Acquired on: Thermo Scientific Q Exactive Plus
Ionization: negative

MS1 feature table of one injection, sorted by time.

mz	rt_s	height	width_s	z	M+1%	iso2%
170.871	1087	3.6e5	6	-	-	-
92.928	1087	3.6e5	3	-	-	-
126.881	1087	3.5e5	7	-	-	-
158.847	1087	3.2e5	3	-	-	-
180.900	1087	2.7e5	12	-	-	-
136.895	1087	2.7e5	3	-	-	-
172.868	1087	2.2e5	6	-	-	-
128.878	1087	2.0e5	8	-	-	-
221.903	1087	2.0e5	4	-	-	-
161.843	1087	1.9e5	2	-	-	-
182.900	1087	1.3e5	5	-	-	-
136.910	1087	1.3e5	11	-	-	-
289.890	1087	9.3e4	4	-	-	-
215.869	1087	9.6e5	6	-	-	-
209.834	1087	7.7e5	3	-	-	-
125.873	1087	6.7e5	4	-	-	-
217.866	1087	6.4e5	6	-	-	-
270.208	1087	4.8e5	30	1	18	-
127.870	1087	4.1e5	4	-	-	-
163.847	1087	2.4e5	3	-	-	-
183.848	1087	2.3e5	5	-	-	-
185.846	1087	1.5e5	6	-	-	-
166.833	1087	1.0e5	3	-	-	-
167.889	1087	9.3e4	7	-	-	-
219.863	1087	9.2e4	6	-	-	-
254.880	1088	1.9e5	9	-	-	-
165.892	1088	1.2e5	7	-	-	-
256.877	1088	1.2e5	9	-	-	-
187.861	1089	3.5e5	8	-	-	-
189.858	1089	2.4e5	7	-	-	-
146.966	1090	9.0e5	4	-	-	-
101.981	1090	3.0e5	12	-	-	-
146.966	1091	7.9e5	3	-	-	-
197.890	1092	1.2e5	14	-	-	-
114.934	1093	1.7e5	25	-	-	-
146.939	1094	8.4e5	21	1	2	-
206.973	1094	3.2e5	21	1	5	-
118.927	1094	8.9e4	25	-	-	-
188.933	1094	8.7e4	19	-	-	-
225.898	1094	2.7e5	18	-	-	-
